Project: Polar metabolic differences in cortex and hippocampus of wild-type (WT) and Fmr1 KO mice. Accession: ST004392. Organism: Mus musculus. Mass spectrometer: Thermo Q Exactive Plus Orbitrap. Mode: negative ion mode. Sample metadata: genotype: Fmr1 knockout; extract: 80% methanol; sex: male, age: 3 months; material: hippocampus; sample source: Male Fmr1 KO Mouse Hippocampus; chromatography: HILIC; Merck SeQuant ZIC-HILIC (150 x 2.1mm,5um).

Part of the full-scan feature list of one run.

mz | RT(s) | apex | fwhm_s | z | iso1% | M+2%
130.040 | 637 | 3.7e4 | 7 | - | - | -
135.044 | 637 | 3.3e4 | 28 | - | - | -
332.031 | 637 | 2.1e5 | 23 | - | - | -
687.052 | 638 | 5.3e4 | 16 | - | - | -
209.030 | 641 | 1.2e5 | 23 | - | - | -
252.924 | 641 | 6.3e4 | 26 | - | - | -
414.977 | 641 | 5.6e4 | 15 | 1 | 16 | -
333.029 | 641 | 3.2e4 | 28 | - | - | -
472.964 | 641 | 3.2e4 | 16 | - | - | -
566.106 | 641 | 3.6e4 | 17 | 1 | 24 | -
143.107 | 643 | 2.8e5 | 106 | - | - | -
337.000 | 643 | 2.6e5 | 15 | - | - | -
519.052 | 643 | 1.9e5 | 18 | 1 | 15 | -
175.998 | 643 | 1.8e5 | 20 | - | - | -
234.913 | 643 | 1.1e5 | 28 | - | - | -
374.986 | 643 | 1.0e5 | 18 | - | - | -
518.085 | 643 | 8.0e4 | 14 | - | - | -
281.004 | 643 | 8.0e4 | 22 | - | - | -
318.989 | 643 | 7.6e4 | 16 | - | - | -
427.005 | 643 | 6.9e4 | 16 | - | - | -
398.956 | 643 | 6.4e4 | 18 | - | - | -
190.035 | 643 | 5.9e4 | 16 | - | - | -
312.891 | 643 | 5.7e4 | 25 | - | - | -
149.008 | 643 | 5.4e4 | 20 | - | - | -
457.051 | 643 | 4.3e4 | 9 | - | - | -
613.035 | 643 | 5.5e4 | 16 | - | - | -
338.066 | 643 | 3.7e4 | 15 | - | - | -
346.056 | 644 | 3.2e5 | 3 | - | - | -
145.061 | 644 | 2.5e5 | 6 | - | - | -
114.018 | 644 | 1.8e5 | 6 | - | - | -
132.867 | 644 | 1.5e5 | 6 | - | - | -
273.038 | 644 | 1.1e5 | 17 | 1 | 10 | -
112.039 | 644 | 6.9e4 | 29 | - | - | -
127.050 | 644 | 3.8e4 | 39 | - | - | -
323.029 | 644 | 3.4e4 | 3 | - | - | -
133.991 | 644 | 3.2e4 | 29 | - | - | -
131.034 | 646 | 1.1e5 | 7 | - | - | -
313.004 | 646 | 5.3e4 | 16 | - | - | -
143.034 | 646 | 4.9e4 | 22 | - | - | -
110.999 | 646 | 4.6e4 | 64 | - | - | -
567.067 | 646 | 3.7e4 | 19 | - | - | -
165.040 | 647 | 1.4e5 | 28 | - | - | -
731.102 | 647 | 3.9e4 | 20 | - | - | -
121.028 | 648 | 2.7e5 | 7 | - | - | -
130.086 | 648 | 2.3e5 | 38 | - | - | -
107.035 | 648 | 1.5e5 | 9 | - | - | -
669.060 | 648 | 7.2e4 | 22 | - | - | -
187.024 | 648 | 6.8e4 | 19 | - | - | -
343.050 | 648 | 5.5e4 | 19 | - | - | -
173.117 | 648 | 3.2e4 | 19 | - | - | -
105.018 | 648 | 3.2e4 | 7 | - | - | -
505.062 | 649 | 6.2e4 | 16 | - | - | -
226.941 | 650 | 3.0e5 | 32 | 1 | 4 | 5
322.930 | 650 | 2.0e5 | 13 | - | - | -
156.935 | 650 | 1.3e5 | 13 | - | - | -
131.035 | 650 | 9.5e4 | 6 | - | - | -
272.089 | 650 | 7.8e4 | 22 | 1 | 22 | -
218.012 | 650 | 5.0e4 | 13 | - | - | -
259.012 | 650 | 4.9e4 | 10 | - | - | -
474.059 | 650 | 3.7e4 | 13 | - | - | -
667.065 | 650 | 1.6e5 | 23 | 1 | 35 | -
649.099 | 650 | 4.3e4 | 19 | - | - | -
306.067 | 651 | 1.3e5 | 13 | - | - | -
148.964 | 651 | 1.2e5 | 17 | - | - | -
246.062 | 651 | 6.8e4 | 15 | 1 | 15 | -
80.964 | 651 | 6.0e4 | 7 | - | - | -
334.958 | 651 | 4.6e4 | 13 | - | - | -
338.005 | 651 | 4.3e4 | 26 | - | - | -
175.043 | 651 | 3.7e4 | 9 | - | - | -
633.128 | 652 | 3.1e5 | 19 | 1 | 23 | 9
687.108 | 652 | 1.9e5 | 20 | - | - | -
228.051 | 652 | 4.2e4 | 15 | 1 | 10 | -
614.144 | 653 | 1.3e5 | 19 | 1 | 23 | 5
329.028 | 653 | 5.2e4 | 13 | - | - | -
206.030 | 653 | 4.0e4 | 13 | - | - | -
611.197 | 653 | 4.0e4 | 17 | - | - | -
400.907 | 653 | 3.7e4 | 17 | - | - | -
655.111 | 653 | 5.0e4 | 22 | - | - | -
121.028 | 654 | 2.4e5 | 6 | - | - | -
168.980 | 654 | 9.8e4 | 17 | - | - | -
325.071 | 654 | 9.0e4 | 19 | 1 | 13 | -
304.061 | 654 | 4.9e4 | 18 | - | - | -
308.978 | 654 | 4.7e4 | 23 | - | - | -
688.110 | 654 | 4.2e4 | 22 | - | - | -
709.121 | 654 | 4.1e4 | 22 | - | - | -
211.001 | 654 | 3.4e4 | 15 | - | - | -
588.076 | 656 | 2.9e5 | 17 | - | - | -
90.970 | 656 | 1.3e5 | 68 | - | - | -
137.060 | 656 | 3.8e4 | 68 | - | - | -
212.094 | 656 | 3.3e4 | 12 | - | - | -
150.030 | 656 | 3.2e4 | 9 | - | - | -
306.006 | 657 | 7.4e4 | 16 | - | - | -
210.972 | 657 | 3.4e4 | 7 | - | - | -
229.046 | 657 | 2.0e5 | 28 | - | - | -
275.018 | 659 | 3.1e5 | 17 | - | - | -
247.057 | 659 | 3.0e5 | 19 | 1 | 11 | -
129.018 | 659 | 2.7e5 | 9 | - | - | -
136.051 | 659 | 1.5e5 | 17 | - | - | -
589.079 | 659 | 6.2e4 | 19 | - | - | -
259.013 | 659 | 6.1e4 | 18 | - | - | -
113.034 | 659 | 5.7e4 | 32 | - | - | -
324.919 | 659 | 4.0e4 | 20 | - | - | -
100.039 | 659 | 3.8e4 | 105 | - | - | -
86.023 | 659 | 3.8e4 | 25 | - | - | -
134.071 | 659 | 3.6e4 | 7 | - | - | -
138.066 | 659 | 3.4e4 | 10 | - | - | -
145.051 | 660 | 2.6e5 | 16 | - | - | -
131.035 | 660 | 2.5e5 | 9 | - | - | -
91.029 | 660 | 1.9e5 | 17 | - | - | -
130.040 | 660 | 1.8e5 | 16 | - | - | -
90.008 | 660 | 1.7e5 | 29 | - | - | -
120.056 | 660 | 1.7e5 | 20 | - | - | -
121.051 | 660 | 1.7e5 | 25 | - | - | -
148.051 | 660 | 1.7e5 | 17 | - | - | -
163.062 | 660 | 1.6e5 | 16 | - | - | -
134.035 | 660 | 1.6e5 | 17 | - | - | -
118.040 | 660 | 1.6e5 | 16 | - | - | -
122.035 | 660 | 1.6e5 | 16 | - | - | -
133.051 | 660 | 1.5e5 | 16 | - | - | -
92.024 | 660 | 1.2e5 | 17 | - | - | -
147.067 | 660 | 1.2e5 | 15 | - | - | -
88.987 | 660 | 1.1e5 | 19 | - | - | -
162.066 | 660 | 9.5e4 | 22 | - | - | -
160.051 | 660 | 8.1e4 | 13 | - | - | -
123.055 | 660 | 7.9e4 | 17 | - | - | -
177.077 | 660 | 7.4e4 | 15 | - | - | -
198.078 | 660 | 7.3e4 | 15 | - | - | -
202.073 | 660 | 6.1e4 | 25 | - | - | -
173.046 | 660 | 6.1e4 | 15 | - | - | -
146.071 | 660 | 5.9e4 | 17 | - | - | -
158.046 | 660 | 5.8e4 | 9 | - | - | -
204.998 | 660 | 5.8e4 | 13 | - | - | -
133.040 | 660 | 5.5e4 | 17 | - | - | -
183.067 | 660 | 5.1e4 | 15 | - | - | -
216.089 | 660 | 5.1e4 | 15 | - | - | -
213.089 | 660 | 5.0e4 | 12 | - | - | -
168.990 | 660 | 4.8e4 | 22 | - | - | -
184.062 | 660 | 4.6e4 | 15 | - | - | -
135.055 | 660 | 4.6e4 | 15 | - | - | -
156.056 | 660 | 4.3e4 | 6 | - | - | -
164.046 | 660 | 4.0e4 | 17 | - | - | -
288.950 | 660 | 3.6e4 | 17 | - | - | -
120.019 | 660 | 3.6e4 | 15 | - | - | -
199.062 | 660 | 3.4e4 | 7 | - | - | -
174.066 | 660 | 3.3e4 | 13 | - | - | -
80.964 | 662 | 7.6e4 | 10 | - | - | -
180.521 | 662 | 5.5e4 | 19 | - | - | -
293.534 | 662 | 4.0e4 | 17 | - | - | -
302.065 | 662 | 3.9e4 | 15 | - | - | -
97.039 | 662 | 3.8e4 | 7 | - | - | -
152.046 | 662 | 3.4e4 | 15 | - | - | -
372.971 | 662 | 1.9e5 | 28 | - | - | -
87.007 | 663 | 2.9e5 | 13 | - | - | -
85.028 | 663 | 2.4e5 | 10 | - | - | -
444.022 | 663 | 1.2e5 | 16 | - | - | -
339.992 | 663 | 8.7e4 | 24 | - | - | -
519.995 | 663 | 5.6e4 | 16 | 1 | 16 | -
482.961 | 663 | 9.4e4 | 16 | 1 | 12 | -
404.044 | 663 | 5.1e4 | 27 | - | - | -
121.028 | 664 | 2.7e5 | 13 | 1 | 9 | -
191.010 | 664 | 1.8e5 | 12 | - | - | -
463.986 | 664 | 1.1e5 | 18 | 1 | 24 | 20
191.007 | 664 | 7.4e4 | 13 | - | - | -
561.978 | 664 | 6.4e4 | 16 | - | - | -
371.974 | 664 | 5.0e4 | 28 | - | - | -
191.033 | 664 | 4.2e4 | 10 | - | - | -
337.020 | 664 | 3.8e4 | 19 | - | - | -
463.999 | 666 | 1.4e5 | 17 | - | - | -
74.992 | 666 | 1.2e5 | 71 | - | - | -
293.997 | 666 | 1.0e5 | 29 | - | - | -
220.504 | 666 | 3.6e4 | 13 | - | - | -
131.035 | 667 | 1.7e5 | 7 | - | - | -
174.936 | 667 | 1.0e5 | 28 | - | - | -
191.031 | 667 | 8.0e4 | 10 | - | - | -
194.936 | 667 | 5.1e4 | 23 | - | - | -
214.072 | 667 | 4.2e4 | 6 | - | - | -
85.028 | 669 | 3.3e5 | 6 | - | - | -
130.022 | 669 | 4.1e4 | 19 | - | - | -
189.131 | 669 | 4.0e4 | 84 | - | - | -
373.971 | 669 | 3.8e4 | 22 | - | - | -
357.998 | 669 | 3.5e4 | 22 | - | - | -
191.028 | 670 | 2.3e5 | 25 | - | - | -
112.011 | 670 | 2.1e5 | 17 | - | - | -
191.044 | 670 | 4.9e4 | 9 | - | - | -
539.985 | 670 | 4.1e4 | 15 | - | - | -
450.948 | 670 | 3.6e4 | 26 | - | - | -
135.044 | 670 | 3.2e4 | 28 | - | - | -
191.039 | 670 | 3.2e4 | 9 | - | - | -
194.927 | 672 | 1.0e5 | 15 | - | - | -
130.997 | 672 | 4.9e4 | 22 | - | - | -
93.016 | 672 | 3.4e4 | 12 | - | - | -
561.967 | 672 | 3.3e4 | 8 | - | - | -
621.038 | 672 | 3.5e4 | 22 | - | - | -
90.970 | 673 | 2.1e5 | 87 | - | - | -
147.029 | 673 | 1.5e5 | 29 | - | - | -
98.955 | 673 | 1.1e5 | 23 | - | - | -
216.909 | 673 | 6.8e4 | 15 | - | - | -
85.028 | 675 | 3.3e5 | 7 | - | - | -
122.035 | 675 | 1.4e5 | 10 | - | - | -
131.035 | 675 | 1.2e5 | 4 | - | - | -
103.058 | 675 | 3.8e4 | 76 | - | - | -
123.019 | 675 | 3.6e4 | 6 | - | - | -
217.016 | 675 | 3.6e4 | 20 | - | - | -
358.055 | 675 | 1.4e5 | 27 | 1 | 12 | -
625.187 | 675 | 1.3e5 | 17 | 1 | 23 | -
310.969 | 675 | 3.3e4 | 13 | - | - | -
121.028 | 676 | 2.9e5 | 13 | - | - | -
191.026 | 676 | 2.0e5 | 23 | - | - | -
95.024 | 676 | 6.6e4 | 23 | - | - | -
191.033 | 676 | 5.7e4 | 7 | - | - | -
191.105 | 676 | 5.0e4 | 23 | - | - | -
126.988 | 676 | 4.8e4 | 22 | - | - | -
112.011 | 678 | 2.1e5 | 9 | - | - | -
212.989 | 678 | 1.3e5 | 19 | - | - | -
118.941 | 678 | 1.1e5 | 20 | - | - | -
174.011 | 678 | 6.3e4 | 26 | - | - | -
190.991 | 678 | 6.2e4 | 7 | - | - | -
79.956 | 678 | 6.1e4 | 26 | - | - | -
154.998 | 678 | 4.4e4 | 29 | - | - | -
560.034 | 678 | 4.0e4 | 13 | - | - | -
213.001 | 678 | 3.8e4 | 15 | - | - | -
191.011 | 679 | 2.1e5 | 17 | - | - | -
432.971 | 679 | 1.6e5 | 20 | - | - | -
187.144 | 679 | 4.2e4 | 16 | - | - | -
138.019 | 679 | 4.1e4 | 86 | - | - | -
125.023 | 679 | 3.9e4 | 17 | - | - | -
318.512 | 679 | 3.5e4 | 22 | - | - | -
368.999 | 680 | 1.7e5 | 23 | - | - | -
231.031 | 680 | 1.2e5 | 16 | 2 | 21 | -
93.008 | 680 | 6.8e4 | 16 | - | - | -
125.034 | 680 | 4.9e4 | 23 | - | - | -
128.071 | 680 | 4.4e4 | 19 | - | - | -
230.999 | 680 | 4.1e4 | 17 | - | - | -
160.062 | 680 | 3.2e4 | 6 | - | - | -
148.051 | 682 | 2.1e5 | 19 | - | - | -
122.035 | 682 | 2.1e5 | 7 | - | - | -
130.040 | 682 | 2.0e5 | 12 | - | - | -
163.062 | 682 | 1.9e5 | 15 | - | - | -
157.051 | 682 | 1.7e5 | 15 | - | - | -
134.035 | 682 | 1.6e5 | 19 | - | - | -
159.066 | 682 | 1.5e5 | 19 | - | - | -
147.067 | 682 | 1.3e5 | 16 | - | - | -
92.024 | 682 | 1.3e5 | 20 | - | - | -
189.078 | 682 | 1.1e5 | 13 | - | - | -
162.066 | 682 | 1.0e5 | 15 | - | - | -
123.055 | 682 | 1.0e5 | 23 | - | - | -
144.056 | 682 | 7.9e4 | 17 | - | - | -
216.088 | 682 | 7.8e4 | 12 | - | - | -
119.024 | 682 | 7.0e4 | 16 | - | - | -
202.073 | 682 | 6.7e4 | 15 | - | - | -
133.040 | 682 | 5.8e4 | 16 | - | - | -
116.024 | 682 | 5.8e4 | 15 | - | - | -
200.094 | 682 | 5.5e4 | 7 | - | - | -
228.089 | 682 | 5.4e4 | 6 | - | - | -
158.046 | 682 | 5.2e4 | 12 | - | - | -
97.039 | 682 | 4.9e4 | 19 | - | - | -
184.062 | 682 | 4.9e4 | 10 | - | - | -
99.019 | 682 | 4.5e4 | 9 | - | - | -
120.019 | 682 | 4.5e4 | 9 | - | - | -
89.013 | 682 | 4.3e4 | 15 | - | - | -
214.073 | 682 | 4.1e4 | 13 | - | - | -
157.013 | 682 | 3.9e4 | 12 | - | - | -
196.062 | 682 | 3.8e4 | 10 | - | - | -
188.057 | 682 | 3.7e4 | 10 | - | - | -
200.057 | 682 | 3.6e4 | 13 | - | - | -
162.077 | 682 | 3.6e4 | 6 | - | - | -
172.051 | 682 | 3.5e4 | 6 | - | - | -
145.051 | 683 | 2.9e5 | 16 | - | - | -
131.035 | 683 | 2.3e5 | 9 | - | - | -
83.024 | 683 | 2.2e5 | 20 | - | - | -
525.020 | 683 | 2.1e5 | 17 | - | - | -
91.029 | 683 | 1.9e5 | 19 | - | - | -
121.051 | 683 | 1.7e5 | 17 | - | - | -
136.051 | 683 | 1.7e5 | 19 | - | - | -
171.067 | 683 | 1.6e5 | 17 | - | - | -
120.056 | 683 | 1.6e5 | 19 | - | - | -
118.040 | 683 | 1.6e5 | 19 | - | - | -
133.051 | 683 | 1.5e5 | 19 | - | - | -
105.045 | 683 | 1.5e5 | 19 | - | - | -
638.031 | 683 | 1.1e5 | 19 | 1 | 18 | -
175.062 | 683 | 1.1e5 | 17 | - | - | -
150.066 | 683 | 1.0e5 | 20 | - | - | -
186.078 | 683 | 9.7e4 | 17 | - | - | -
301.531 | 683 | 8.7e4 | 12 | 2 | 20 | -
149.046 | 683 | 8.5e4 | 19 | - | - | -
160.051 | 683 | 8.3e4 | 15 | - | - | -
124.050 | 683 | 8.2e4 | 15 | - | - | -
187.062 | 683 | 8.1e4 | 17 | - | - | -
81.044 | 683 | 8.0e4 | 26 | - | - | -
177.077 | 683 | 7.9e4 | 16 | - | - | -
137.035 | 683 | 6.3e4 | 22 | - | - | -
198.078 | 683 | 6.2e4 | 15 | - | - | -
135.055 | 683 | 5.3e4 | 15 | - | - | -
146.035 | 683 | 5.3e4 | 13 | - | - | -
164.046 | 683 | 4.9e4 | 13 | - | - | -
152.045 | 683 | 4.8e4 | 19 | - | - | -
123.019 | 683 | 4.1e4 | 7 | - | - | -
166.061 | 683 | 3.9e4 | 19 | - | - | -
178.061 | 683 | 3.8e4 | 10 | - | - | -
210.078 | 683 | 3.7e4 | 13 | - | - | -
139.050 | 683 | 3.6e4 | 17 | - | - | -
108.055 | 683 | 3.5e4 | 10 | - | - | -
199.062 | 683 | 3.4e4 | 10 | - | - | -
204.088 | 683 | 3.3e4 | 9 | - | - | -
174.066 | 683 | 3.3e4 | 16 | - | - | -
138.030 | 683 | 3.3e4 | 10 | - | - | -
134.071 | 683 | 3.2e4 | 19 | - | - | -
113.034 | 683 | 3.2e4 | 12 | - | - | -
88.039 | 685 | 3.3e5 | 79 | - | - | -
121.040 | 685 | 2.5e5 | 132 | - | - | -
110.035 | 685 | 9.6e4 | 22 | - | - | -
173.046 | 685 | 7.4e4 | 15 | - | - | -
172.062 | 685 | 7.0e4 | 23 | - | - | -
187.024 | 685 | 6.2e4 | 19 | - | - | -
201.078 | 685 | 6.1e4 | 13 | - | - | -
138.066 | 685 | 5.2e4 | 23 | - | - | -
124.039 | 685 | 5.2e4 | 83 | - | - | -
626.053 | 685 | 4.2e4 | 15 | - | - | -
110.023 | 685 | 4.0e4 | 16 | - | - | -
150.030 | 685 | 3.8e4 | 9 | - | - | -
206.163 | 685 | 3.5e4 | 15 | - | - | -
127.050 | 685 | 3.4e4 | 17 | - | - | -
111.055 | 685 | 3.2e4 | 9 | - | - | -
292.892 | 686 | 8.7e4 | 15 | - | - | -
464.072 | 686 | 3.7e4 | 20 | 1 | 13 | -
526.023 | 686 | 3.7e4 | 17 | - | - | -
484.049 | 687 | 1.3e5 | 15 | 1 | 17 | 4
254.982 | 687 | 4.0e4 | 17 | - | - | -
432.126 | 688 | 1.9e5 | 16 | 1 | 18 | -
310.902 | 688 | 3.4e4 | 22 | - | - | -
282.029 | 688 | 3.3e4 | 9 | - | - | -
80.964 | 689 | 7.3e4 | 33 | - | - | -
922.655 | 691 | 4.6e4 | 6 | - | - | -
130.086 | 692 | 1.8e5 | 28 | - | - | -
885.624 | 692 | 8.4e4 | 6 | - | - | -
399.010 | 692 | 3.8e4 | 22 | - | - | -
922.444 | 694 | 8.5e4 | 6 | - | - | -
216.135 | 694 | 5.9e4 | 17 | - | - | -
155.107 | 694 | 3.2e4 | 19 | - | - | -
131.081 | 697 | 1.1e5 | 19 | - | - | -
962.811 | 698 | 4.8e4 | 6 | - | - | -
131.035 | 699 | 7.4e4 | 6 | - | - | -
422.088 | 700 | 2.7e5 | 16 | 1 | 16 | 4
339.992 | 701 | 2.2e5 | 19 | 1 | 36 | -
168.990 | 701 | 2.2e5 | 20 | - | - | -
236.902 | 701 | 3.2e4 | 47 | - | - | -
307.080 | 701 | 1.0e5 | 98 | - | - | -
131.035 | 702 | 2.4e5 | 4 | - | - | -
91.029 | 702 | 1.6e5 | 13 | - | - | -
119.024 | 702 | 6.5e4 | 7 | - | - | -
133.040 | 702 | 5.9e4 | 6 | - | - | -
480.931 | 702 | 5.1e4 | 17 | 1 | 6 | -
135.055 | 702 | 4.3e4 | 7 | - | - | -
210.078 | 702 | 4.2e4 | 6 | - | - | -
201.077 | 702 | 4.0e4 | 6 | - | - | -
122.024 | 702 | 3.3e4 | 10 | - | - | -
225.089 | 702 | 3.2e4 | 4 | - | - | -
360.971 | 703 | 3.3e5 | 20 | - | - | -
259.022 | 703 | 1.9e5 | 21 | - | - | -
418.956 | 704 | 7.7e4 | 26 | - | - | -
272.089 | 704 | 5.8e4 | 29 | - | - | -
360.959 | 704 | 4.5e4 | 20 | 1 | 15 | 13
254.913 | 704 | 4.1e4 | 42 | - | - | -
458.949 | 704 | 6.3e4 | 20 | 1 | 9 | -
376.945 | 704 | 4.2e4 | 16 | - | - | -
234.913 | 705 | 1.3e5 | 41 | - | - | -
416.966 | 705 | 8.3e4 | 16 | 1 | 11 | -
678.986 | 705 | 5.0e4 | 15 | - | - | -
464.098 | 705 | 3.8e4 | 13 | - | - | -
241.012 | 705 | 4.5e4 | 17 | - | - | -
112.050 | 707 | 2.9e5 | 20 | - | - | -
382.953 | 707 | 6.2e4 | 18 | - | - | -
404.095 | 707 | 4.1e4 | 10 | 1 | 12 | -
404.131 | 708 | 2.7e5 | 16 | 1 | 18 | 4
342.960 | 708 | 7.7e4 | 16 | 1 | 6 | -
194.946 | 708 | 6.2e4 | 45 | - | - | -
312.891 | 708 | 5.9e4 | 31 | - | - | -
159.984 | 708 | 5.3e4 | 12 | - | - | -
131.035 | 710 | 2.2e5 | 4 | - | - | -
147.067 | 710 | 1.3e5 | 4 | - | - | -
390.116 | 710 | 1.2e5 | 17 | - | - | -
338.049 | 710 | 1.1e5 | 25 | - | - | -
304.061 | 710 | 9.3e4 | 17 | - | - | -
144.056 | 710 | 8.0e4 | 6 | - | - | -
228.089 | 710 | 3.9e4 | 4 | - | - | -
113.034 | 710 | 3.6e4 | 9 | - | - | -
210.931 | 710 | 3.2e4 | 7 | - | - | -
252.924 | 711 | 8.8e4 | 35 | - | - | -
140.071 | 711 | 3.6e4 | 95 | - | - | -
198.917 | 711 | 3.3e4 | 32 | - | - | -
173.117 | 711 | 3.3e4 | 108 | - | - | -
204.033 | 712 | 5.8e4 | 29 | - | - | -
175.043 | 712 | 3.2e4 | 67 | - | - | -
159.113 | 714 | 1.0e5 | 22 | - | - | -
132.056 | 715 | 3.0e5 | 6 | - | - | -
145.051 | 715 | 2.6e5 | 6 | - | - | -
131.035 | 715 | 2.1e5 | 6 | - | - | -
122.035 | 715 | 1.9e5 | 6 | - | - | -
148.051 | 715 | 1.8e5 | 6 | - | - | -
91.029 | 715 | 1.6e5 | 7 | - | - | -
